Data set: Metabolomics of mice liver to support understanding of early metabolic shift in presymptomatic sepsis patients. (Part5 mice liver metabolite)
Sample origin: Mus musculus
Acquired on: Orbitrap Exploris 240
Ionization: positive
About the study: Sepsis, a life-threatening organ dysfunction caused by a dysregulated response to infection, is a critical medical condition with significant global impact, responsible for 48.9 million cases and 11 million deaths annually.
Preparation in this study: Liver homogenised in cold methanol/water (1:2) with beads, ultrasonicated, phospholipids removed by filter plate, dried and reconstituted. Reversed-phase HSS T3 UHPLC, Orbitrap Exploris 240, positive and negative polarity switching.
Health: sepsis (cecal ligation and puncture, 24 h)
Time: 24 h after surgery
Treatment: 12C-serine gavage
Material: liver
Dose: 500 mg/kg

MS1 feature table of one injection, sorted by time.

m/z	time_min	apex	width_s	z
267.268	14.37	8.4e4	5	-
308.280	14.37	8.0e4	6	-
402.358	14.37	7.8e4	7	-
233.175	14.37	7.6e4	5	-
394.352	14.37	7.3e4	20	-
207.174	14.37	7.2e4	7	-
187.096	14.37	7.0e4	7	-
385.346	14.38	8.3e4	16	-
543.842	14.38	7.6e4	11	-
190.988	14.38	6.7e4	32	-
511.327	14.38	6.5e4	9	-
155.047	14.38	6.3e4	8	-
446.802	14.38	6.2e4	9	-
350.326	14.39	5.8e4	20	-
371.225	14.40	7.5e4	13	-
193.970	14.40	7.0e4	12	-
215.126	14.40	6.9e4	34	-
67.054	14.40	6.8e4	5	-
117.018	14.40	6.5e4	4	-
172.170	14.42	7.9e4	64	-
119.086	14.42	6.1e4	19	-
230.183	14.42	5.9e4	8	-
425.340	14.43	1.6e5	16	-
131.070	14.43	9.1e4	10	-
210.110	14.43	8.8e4	13	-
407.186	14.43	7.8e4	9	-
341.269	14.43	7.6e4	7	-
553.116	14.43	7.0e4	14	-
369.384	14.43	6.7e4	26	-
225.185	14.43	6.5e4	10	-
89.964	14.43	5.7e4	3	-
225.110	14.43	5.6e4	3	-
475.173	14.44	8.8e4	14	-
380.337	14.44	7.0e4	3	-
700.261	14.44	6.8e4	8	-
297.242	14.44	6.5e4	20	-
653.406	14.46	6.5e4	5	-
141.001	14.46	5.9e4	13	-
291.195	14.47	6.5e4	13	-
177.112	14.47	5.7e4	5	-
